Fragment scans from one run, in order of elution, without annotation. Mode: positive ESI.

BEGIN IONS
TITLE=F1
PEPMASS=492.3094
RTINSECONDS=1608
105.069 3
133.086 10
141.007 3
281.166 95
282.169 13
283.164 28
284.165 3
325.192 59
326.192 9
327.192 16
349.141 21
350.144 3
351.140 6
369.219 20
370.224 5
371.217 6
431.249 5
475.279 100
476.282 21
477.278 32
478.281 7
490.439 6
END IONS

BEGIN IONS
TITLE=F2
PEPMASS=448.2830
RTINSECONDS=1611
91.050 3
125.011 2
133.086 12
141.014 2
155.026 2
281.164 100
282.171 12
283.161 27
284.160 2
305.115 59
306.119 8
307.112 17
325.192 38
326.192 7
327.188 14
369.218 10
371.216 4
431.254 62
432.259 14
433.253 19
434.257 2
446.376 4
END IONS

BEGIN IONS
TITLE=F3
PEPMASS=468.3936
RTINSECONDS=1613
95.084 4
109.114 4
133.083 8
277.115 4
283.174 100
284.173 16
293.207 5
305.171 4
314.207 4
315.179 8
338.176 4
393.221 6
412.192 4
415.166 24
415.323 6
417.329 5
433.289 9
435.349 5
451.352 6
451.456 5
453.249 4
466.438 87
END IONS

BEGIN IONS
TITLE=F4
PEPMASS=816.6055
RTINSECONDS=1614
273.185 3
337.254 4
355.261 100
356.266 45
357.274 10
373.278 6
577.504 7
710.528 3
727.520 4
728.525 11
745.541 8
746.538 12
763.540 8
764.547 11
765.545 4
781.569 10
782.559 20
783.560 6
799.571 10
800.575 20
801.576 7
816.595 17
END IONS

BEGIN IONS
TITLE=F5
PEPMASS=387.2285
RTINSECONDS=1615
91.061 6
105.068 10
106.066 9
107.085 8
110.065 35
119.083 10
134.094 6
174.154 8
281.173 12
289.129 8
301.123 6
320.147 6
325.233 10
338.242 6
344.295 11
347.200 8
351.288 17
352.220 8
369.231 9
371.222 25
372.233 8
385.289 100
END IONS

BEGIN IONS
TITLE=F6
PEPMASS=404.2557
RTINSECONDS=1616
111.007 62
112.013 2
113.020 2
120.053 2
129.017 100
130.022 5
133.082 3
139.002 28
140.005 2
155.028 2
157.015 20
158.017 2
185.083 10
259.155 6
261.089 8
263.089 3
273.098 2
281.168 13
283.161 3
325.196 4
361.221 2
387.228 2
END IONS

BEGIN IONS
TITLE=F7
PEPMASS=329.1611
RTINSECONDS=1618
91.045 10
105.013 17
110.100 14
111.005 89
129.018 100
130.032 10
138.997 52
139.158 6
157.012 20
158.108 5
185.082 14
268.125 14
296.283 14
299.254 10
305.264 7
308.108 14
310.180 14
311.160 14
312.022 7
312.230 18
313.242 11
327.313 5
END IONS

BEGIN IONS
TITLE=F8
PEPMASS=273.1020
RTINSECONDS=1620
101.018 22
111.001 20
129.017 100
130.026 30
157.026 11
257.892 19
END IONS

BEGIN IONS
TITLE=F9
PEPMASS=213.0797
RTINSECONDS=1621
59.721 100
111.003 33
115.052 45
209.669 27
END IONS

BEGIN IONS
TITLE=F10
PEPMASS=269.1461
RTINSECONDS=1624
95.005 19
100.073 100
106.057 33
134.138 7
135.028 9
139.002 80
142.116 41
157.142 35
169.111 26
END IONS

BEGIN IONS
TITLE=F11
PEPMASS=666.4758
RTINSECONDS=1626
95.079 28
109.113 27
117.088 28
267.268 41
275.272 22
283.176 20
307.266 25
319.177 74
326.208 21
335.168 69
355.322 23
357.146 100
369.214 30
397.241 31
425.215 25
492.302 31
524.821 20
607.359 20
648.936 20
651.392 91
652.390 55
664.264 25
END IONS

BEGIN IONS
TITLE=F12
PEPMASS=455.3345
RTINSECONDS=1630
95.078 2
105.071 2
119.082 2
256.207 3
270.238 1
277.228 1
286.104 1
291.227 3
330.310 1
340.303 2
341.349 1
345.232 1
361.199 1
383.354 2
401.249 1
403.328 2
422.371 1
428.142 2
438.310 2
452.409 3
453.235 100
453.423 18
END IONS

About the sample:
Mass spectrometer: micrOTOF-Q II
Preparation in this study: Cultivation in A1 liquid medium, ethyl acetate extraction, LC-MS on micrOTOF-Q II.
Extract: ethyl acetate
Run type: medium control
Method: micrOTOF-Q II
Material: bacterial culture extract
Medium: A1 liquid medium
Study: Marine Bacteria from Sao / Brazil
